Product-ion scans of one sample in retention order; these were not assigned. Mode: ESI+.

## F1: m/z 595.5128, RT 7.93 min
strong (>30%): 133.085 177.113 221.141 313.312 371.227
medium (5-30%): 134.096 155.180 225.260 226.260 265.169 269.290 309.188 463.397 516.398

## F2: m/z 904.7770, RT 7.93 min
strong (>30%): 115.112 173.154 231.196 233.176 289.238 347.286 485.248 887.662 902.677
medium (5-30%): 173.115 175.134 232.200 523.381 888.673

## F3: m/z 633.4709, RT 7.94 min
strong (>30%): 141.115 554.462 631.409 631.477
medium (5-30%): 165.023 181.133 186.120 199.136 256.172 267.304 362.184 593.102 601.503 626.956

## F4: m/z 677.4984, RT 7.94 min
strong (>30%): 337.104 365.134 366.141 675.424
medium (5-30%): 208.040 265.169 341.202 363.199 418.706 491.373 625.812 630.241 633.405 633.443

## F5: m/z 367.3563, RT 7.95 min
strong (>30%): 365.137
medium (5-30%): 95.087 125.131 131.088 145.099 148.117 159.119 219.208 241.197 243.096 247.240 255.210 286.243 327.224

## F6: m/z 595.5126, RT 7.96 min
strong (>30%): 133.086 177.112 313.310 371.228
medium (5-30%): 221.139 225.258 265.164 269.283 309.193 314.311 327.202 357.337 507.423 551.450

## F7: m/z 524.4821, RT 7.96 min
strong (>30%): 283.173 507.427 508.425
medium (5-30%): 133.086 177.112 195.120 221.137 239.148 313.311 357.336 419.369 509.427 521.209 522.214

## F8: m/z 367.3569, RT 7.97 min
strong (>30%): 365.137
medium (5-30%): 95.087 105.069 111.117 117.071 133.104 145.101 159.113 161.138 199.145 233.221 243.107 273.275 301.285

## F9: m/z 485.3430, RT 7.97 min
strong (>30%): 405.355
medium (5-30%): 133.082 141.110 147.963 155.179 165.125 177.139 195.124 196.121 197.071 395.810 401.308 406.364 466.402

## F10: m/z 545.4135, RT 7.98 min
strong (>30%): 145.123 157.124 180.998 182.993 215.165 235.165 239.149 273.206 331.254 381.303 449.379 464.284 542.883 543.234

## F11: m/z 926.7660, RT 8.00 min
strong (>30%): 922.009 923.013 924.010
medium (5-30%): 101.058 173.115 245.174 433.943 453.937 529.275 677.970 789.993 790.997 922.102 925.004

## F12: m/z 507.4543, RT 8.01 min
strong (>30%): 427.339
medium (5-30%): 133.086 177.112 195.123 221.138 239.147 269.282 283.174 313.307 357.337 405.358 428.344 463.398 464.401

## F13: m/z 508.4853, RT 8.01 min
strong (>30%): 427.339
medium (5-30%): 133.086 177.113 283.174 313.310 428.342 429.345 463.399 464.401
weak (<5%): 239.147 357.338

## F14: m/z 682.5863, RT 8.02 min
strong (>30%): 133.086 177.113 365.133 415.258 665.520 666.525
medium (5-30%): 109.101 145.101 224.159 325.235 337.101 339.324 383.354 667.528

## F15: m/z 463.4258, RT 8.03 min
strong (>30%): 133.086 177.113 239.149 419.372
medium (5-30%): 125.133 127.149 134.091 151.097 195.124 225.257 240.155 269.287 313.309 420.380

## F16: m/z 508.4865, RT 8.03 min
strong (>30%): 427.339 428.345
medium (5-30%): 239.143 463.398
weak (<5%): 429.343 464.404 465.411

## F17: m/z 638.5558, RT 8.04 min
strong (>30%): 621.492 622.495
medium (5-30%): 111.117 115.112 133.085 171.017 175.094 228.237 338.103 339.330 373.243 383.351 623.509 636.947

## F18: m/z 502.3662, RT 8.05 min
strong (>30%): 405.357 406.359
medium (5-30%): 195.122 361.333 407.373 422.377 502.371
weak (<5%): 117.092 132.981 133.087 214.121 223.145

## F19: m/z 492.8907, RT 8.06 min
strong (>30%): 115.111 173.154 481.870 482.373 484.350 484.849 490.384
medium (5-30%): 214.155 231.196 243.175 269.718 272.197 485.354 490.884

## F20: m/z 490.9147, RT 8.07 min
strong (>30%): 173.153 481.872 482.374 484.348 484.851
medium (5-30%): 115.112 117.091 214.153 231.196 269.717 289.235 482.874 483.378 485.352

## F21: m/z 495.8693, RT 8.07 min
strong (>30%): 173.153 214.155 272.198 484.346 484.850 485.354 492.862 493.363 493.865
medium (5-30%): 115.112 185.132 231.195 243.176 301.215

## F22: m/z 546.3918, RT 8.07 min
strong (>30%): 449.382 450.387 466.411 467.415
medium (5-30%): 127.150 239.148 265.240 412.363 471.369 482.131 533.433 543.380 544.038 544.392

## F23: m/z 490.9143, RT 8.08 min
strong (>30%): 173.153 481.872 482.373 484.349 484.851
medium (5-30%): 115.112 117.090 214.154 231.196 243.175 272.197 298.740 482.875 485.351

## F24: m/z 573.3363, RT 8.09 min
strong (>30%): 177.115 469.355 490.782 494.438 495.446
medium (5-30%): 142.936 146.104 151.038 169.124 177.054 365.128 371.314 403.301 528.495

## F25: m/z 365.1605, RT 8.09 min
strong (>30%): 149.021 243.092
medium (5-30%): 235.107 255.206 356.895 363.246

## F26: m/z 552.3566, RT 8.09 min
strong (>30%): 471.366
medium (5-30%): 472.369 473.366 533.441 534.444 550.463
weak (<5%): 283.180

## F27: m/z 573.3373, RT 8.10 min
strong (>30%): 142.940 270.185 425.331 453.363 469.352 493.344 494.440 495.446
medium (5-30%): 167.018 233.187 259.986 329.206 436.307 494.348

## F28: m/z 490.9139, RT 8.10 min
strong (>30%): 115.112 173.153 481.872 482.371 484.349 484.850
medium (5-30%): 214.155 231.195 233.173 243.176 269.719 289.236 330.242 482.873

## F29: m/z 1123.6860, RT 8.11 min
strong (>30%): 573.305
medium (5-30%): 453.355 574.307 575.307
weak (<5%): 1121.518

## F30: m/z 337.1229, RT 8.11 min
strong (>30%): 221.151 239.231 261.257 299.295 335.124 335.319

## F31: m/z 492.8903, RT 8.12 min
strong (>30%): 173.153 481.871 482.374 482.872 484.350 484.852 490.384
medium (5-30%): 115.112 214.155 231.197 243.177 272.197 298.739 485.351

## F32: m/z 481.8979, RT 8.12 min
strong (>30%): 173.154
medium (5-30%): 115.111 116.112 117.092 175.133 214.155 231.195 233.175 243.173 251.185 269.717 289.238 405.322 463.396

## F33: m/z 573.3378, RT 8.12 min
strong (>30%): 142.939 449.384 493.406 494.439 495.443
medium (5-30%): 144.926 157.096 249.995 314.801 414.299 426.333 469.351 470.336 571.415

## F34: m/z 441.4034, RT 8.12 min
strong (>30%): 95.085 108.092 123.080 135.119 143.106 147.081 173.130 177.168 193.161 201.163 203.185 207.104 284.205 333.251

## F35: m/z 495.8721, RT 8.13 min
strong (>30%): 173.153 484.351 484.851 485.352 492.861 493.364 493.859 494.358
medium (5-30%): 185.136 214.154 233.171 243.175 272.195 485.857

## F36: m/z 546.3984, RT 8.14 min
strong (>30%): 449.385 466.409
medium (5-30%): 133.085 225.190 239.150 259.111 450.388 451.389 467.412 471.360 543.421 544.424
weak (<5%): 150.989 177.113

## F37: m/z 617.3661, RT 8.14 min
strong (>30%): 142.937 219.210 265.103 497.383 538.469
medium (5-30%): 145.101 149.021 189.080 223.086 239.080 306.750 365.136 393.232 525.246

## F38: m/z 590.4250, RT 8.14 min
strong (>30%): 493.412 510.438 511.438
medium (5-30%): 177.112 197.133 283.172 314.208 365.139 367.177 463.803 494.414 507.291 512.438 515.391

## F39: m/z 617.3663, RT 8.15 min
strong (>30%): 173.116 300.811 453.360 469.349 493.399 497.377 513.371 514.382 537.378 538.461 539.468
medium (5-30%): 265.101 415.259 612.682

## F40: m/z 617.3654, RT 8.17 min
strong (>30%): 142.937 239.088 497.381 498.390 513.381 538.468 539.473
medium (5-30%): 237.068 266.103 494.410 514.369 537.374 538.373 540.481

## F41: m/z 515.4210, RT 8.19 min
strong (>30%): 105.031 115.112 177.091 178.093 215.130 217.140 222.140 297.221 339.231 397.266 465.334 479.373 495.414 513.350

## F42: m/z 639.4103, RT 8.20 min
strong (>30%): 559.419
medium (5-30%): 515.391 516.390 560.419 561.420
weak (<5%): 537.434 557.464 594.420 631.446

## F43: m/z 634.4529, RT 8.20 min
strong (>30%): 554.463 559.414
medium (5-30%): 141.117 296.191 327.196 359.262 511.288 537.435 538.439 539.442 555.465 556.465 628.943 631.275

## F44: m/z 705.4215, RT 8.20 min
strong (>30%): 239.089 585.433 586.436
medium (5-30%): 219.095 243.118 283.116 287.141 299.079 308.256 365.132 568.842 603.450 617.326 618.345

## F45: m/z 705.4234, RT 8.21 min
strong (>30%): 365.132 585.432 586.437 617.333
medium (5-30%): 239.089 338.196 541.401 587.444 603.443 604.447 605.446 618.331 681.496 703.506

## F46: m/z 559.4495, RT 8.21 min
strong (>30%): 105.067 145.128 157.118 161.133 175.144 233.178 272.189 285.329 308.211 314.046 393.299 408.304 508.841 556.408

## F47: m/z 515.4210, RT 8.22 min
strong (>30%): 105.034 112.084 125.060 177.091 185.134 215.130 232.177 237.102 261.713 311.259 377.200 420.374 479.375 513.417

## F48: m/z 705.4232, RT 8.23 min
strong (>30%): 585.435 586.435
medium (5-30%): 141.119 142.938 239.087 265.102 283.110 287.151 365.134 405.297 582.499 587.441 603.444 604.452

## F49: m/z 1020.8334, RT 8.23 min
strong (>30%): 116.111 173.152 175.132 215.161 249.207 289.241 345.136 405.323 661.360 809.502 1004.770 1017.501
medium (5-30%): 99.079 155.071

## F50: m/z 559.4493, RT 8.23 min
strong (>30%): 123.111 132.096 191.182 206.007 217.189 314.279 499.871 508.868 509.377 511.326 511.823 512.332 512.849 557.399

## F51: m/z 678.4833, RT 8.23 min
strong (>30%): 598.489 599.490 603.444
medium (5-30%): 337.104 365.136 581.464 582.487 600.492
weak (<5%): 600.553 675.493

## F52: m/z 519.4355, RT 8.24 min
strong (>30%): 510.893 511.394 513.370 513.871
medium (5-30%): 115.112 117.090 173.153 214.153 231.194 233.176 269.720 289.236 311.294 511.898

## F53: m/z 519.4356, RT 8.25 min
strong (>30%): 173.154 510.891 511.393
medium (5-30%): 115.111 117.090 175.132 214.155 231.196 269.718 289.240 298.739 511.899 513.370 513.869

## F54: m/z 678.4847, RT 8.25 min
strong (>30%): 598.488 599.492
medium (5-30%): 337.103 365.132 366.138 581.461 582.478 583.493 600.489 603.444

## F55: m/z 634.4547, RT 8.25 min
strong (>30%): 554.463 555.466
medium (5-30%): 141.112 537.434 538.435 556.465 559.419 631.476
weak (<5%): 133.085 326.915 594.944

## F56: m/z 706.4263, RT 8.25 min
strong (>30%): 585.435 586.436
medium (5-30%): 133.084 142.938 195.059 239.089 265.103 283.110 287.146 309.121 327.136 365.135 587.446 625.427

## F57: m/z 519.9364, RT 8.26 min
strong (>30%): 510.892 511.395 513.369
medium (5-30%): 115.111 117.091 173.153 214.156 231.195 233.174 269.719 298.741 511.895 513.871 514.374

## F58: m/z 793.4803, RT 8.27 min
strong (>30%): 673.485 674.491 675.493 692.511 791.581
medium (5-30%): 126.063 257.019 265.103 585.426 691.493 693.500 694.515 705.383 706.390

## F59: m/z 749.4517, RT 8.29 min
strong (>30%): 629.462 630.462
medium (5-30%): 173.151 175.134 195.062 233.169 239.086 283.112 287.148 586.434 631.467 645.448 648.474 649.476

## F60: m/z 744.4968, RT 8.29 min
strong (>30%): 647.470 648.474
medium (5-30%): 629.460 649.477 742.566
weak (<5%): 663.444

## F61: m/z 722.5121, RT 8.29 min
strong (>30%): 642.512 643.515
medium (5-30%): 105.036 117.090 133.083 227.195 365.136 625.484 645.544 647.470
weak (<5%): 99.077 105.069 297.050 716.467

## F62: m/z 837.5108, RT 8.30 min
strong (>30%): 717.512 736.530
medium (5-30%): 309.140 629.454 673.486 705.379 714.559 718.511 719.533 733.506 735.525 737.527 738.542 749.412

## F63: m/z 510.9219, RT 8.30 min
strong (>30%): 115.112 173.154 214.155 231.196 269.720
medium (5-30%): 117.090 174.157 175.132 233.174 241.201 243.175 289.236 298.740 301.217

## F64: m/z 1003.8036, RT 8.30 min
strong (>30%): 115.111 173.154 231.195
medium (5-30%): 117.091 232.202 233.172 249.203 289.236 290.238 347.281 405.325 906.675 907.683 911.629

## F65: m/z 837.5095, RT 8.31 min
strong (>30%): 717.514 718.519 737.530
medium (5-30%): 155.071 221.148 585.431 705.375 714.579 719.519 735.522 736.522 738.520 749.416 757.567

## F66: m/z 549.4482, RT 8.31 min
strong (>30%): 127.146 175.131 341.341 540.905 541.402 541.910 543.384 543.881
medium (5-30%): 102.067 133.084 185.109 245.143 332.199 498.379

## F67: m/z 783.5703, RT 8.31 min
strong (>30%): 686.540 687.549 691.497
medium (5-30%): 156.058 200.041 261.106 323.227 660.202 688.543 692.513 709.476 781.109
weak (<5%): 191.130 214.223

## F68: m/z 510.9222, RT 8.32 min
strong (>30%): 115.112 173.153 231.195
medium (5-30%): 117.091 174.158 175.132 214.154 233.174 243.177 269.719 272.200 289.237 298.739 347.279

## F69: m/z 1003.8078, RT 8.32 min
strong (>30%): 115.112 173.153 231.195
medium (5-30%): 174.158 175.135 232.200 247.187 249.207 289.238 290.247 291.218 347.278 837.465 906.670

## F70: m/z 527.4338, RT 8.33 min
strong (>30%): 524.362 524.862 525.365
medium (5-30%): 141.116 518.891 519.391 519.888 521.361 521.860 525.864

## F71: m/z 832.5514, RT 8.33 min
strong (>30%): 735.523 736.527
medium (5-30%): 717.508 731.566 732.574 735.618 737.534

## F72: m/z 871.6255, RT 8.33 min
strong (>30%): 774.594 779.544
medium (5-30%): 89.056 91.075 123.940 137.094 177.118 244.043 300.239 442.324 775.592 776.595 779.683 780.545

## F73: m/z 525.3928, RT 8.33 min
strong (>30%): 513.872 514.370 521.885 522.385 522.886
medium (5-30%): 115.109 173.155 214.155 243.175 272.701 513.370 514.880 518.890 523.388

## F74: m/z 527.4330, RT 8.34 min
strong (>30%): 518.890 524.361 524.862 525.361
medium (5-30%): 124.079 365.137 392.741 487.335 519.395 520.391 520.876 521.360 524.440 525.872

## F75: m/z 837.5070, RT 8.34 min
strong (>30%): 717.514 718.526 736.524 737.528
medium (5-30%): 155.101 175.136 177.131 263.169 287.153 309.266 410.327 561.435 768.531 835.944

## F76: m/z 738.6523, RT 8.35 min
strong (>30%): 145.122 217.179 289.234 361.293 721.581
medium (5-30%): 146.124 218.186 290.241 362.299 433.351 434.355 577.470 599.427 722.582

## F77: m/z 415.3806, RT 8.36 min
strong (>30%): 120.088 151.113 160.088 192.946 219.177 224.835 259.079 261.099 370.204 376.030 397.350 397.414 413.186 413.266

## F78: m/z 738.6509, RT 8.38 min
strong (>30%): 145.122 217.180 289.237
medium (5-30%): 146.126 290.241 361.298 433.354 577.460 721.579 722.586
weak (<5%): 505.412 578.468

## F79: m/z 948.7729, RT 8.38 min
strong (>30%): 177.110 227.131 300.201 385.359 477.350 687.471 721.345 800.792 931.710 932.705 944.575 946.675

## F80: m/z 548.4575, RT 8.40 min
strong (>30%): 173.154 231.194 269.718 539.505 539.912 540.410 540.914 541.418
medium (5-30%): 95.012 175.132 337.106 542.393 542.896 543.383

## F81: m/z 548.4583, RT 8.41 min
strong (>30%): 539.913 540.413
medium (5-30%): 115.112 117.091 173.153 231.195 233.174 269.720 290.240 298.740 357.282 540.919 542.386 542.895

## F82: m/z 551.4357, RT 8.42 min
strong (>30%): 115.113 173.152 539.916 540.413 540.914 542.391 543.393 548.425 548.927 549.432
medium (5-30%): 233.171 289.238 542.889 549.935

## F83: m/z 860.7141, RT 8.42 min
strong (>30%): 107.966 137.101 189.126 221.018 297.319 299.237 339.112 385.369 515.261 566.463 577.643 843.658 844.646 858.650

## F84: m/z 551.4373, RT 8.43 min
strong (>30%): 173.152 231.196 539.912 540.415 540.916 542.391 542.892 548.427 548.930 549.429
medium (5-30%): 115.112 233.176 269.720 272.195

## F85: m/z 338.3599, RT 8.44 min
strong (>30%): 109.072 123.078 142.097 151.099 219.216 301.282 321.307

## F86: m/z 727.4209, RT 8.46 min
strong (>30%): 337.103 338.109
medium (5-30%): 123.940 129.092 145.106 197.219 301.218 313.271 315.157 318.228 321.232 339.119 389.201 413.270

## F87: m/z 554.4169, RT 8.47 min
strong (>30%): 550.904 551.405 551.908
medium (5-30%): 115.112 173.154 214.155 243.176 272.197 542.389 542.890 543.394 552.408 552.907
weak (<5%): 330.238

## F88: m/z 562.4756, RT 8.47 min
strong (>30%): 117.090 249.066 550.882 551.384 551.882 553.921 558.888 559.392 559.886 560.368 560.430 560.859
medium (5-30%): 173.155 341.765

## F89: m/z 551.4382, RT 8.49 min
strong (>30%): 173.153 539.912 540.415 540.917 542.391 542.892 548.427 548.928 549.430
medium (5-30%): 115.111 231.195 269.719 327.760 541.415

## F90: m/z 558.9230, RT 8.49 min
strong (>30%): 173.153 550.378 550.875 551.375 553.930
medium (5-30%): 115.112 232.198 249.050 280.176 289.239 360.245 367.249 555.375 555.787

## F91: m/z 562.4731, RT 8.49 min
strong (>30%): 115.113 550.874 551.379 553.927 554.432 558.896 559.394 559.893 560.399
medium (5-30%): 247.047 338.216 539.905 559.842 560.355

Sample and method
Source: Homo sapiens
Mass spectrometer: maXis
Run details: material: skin swab
Title: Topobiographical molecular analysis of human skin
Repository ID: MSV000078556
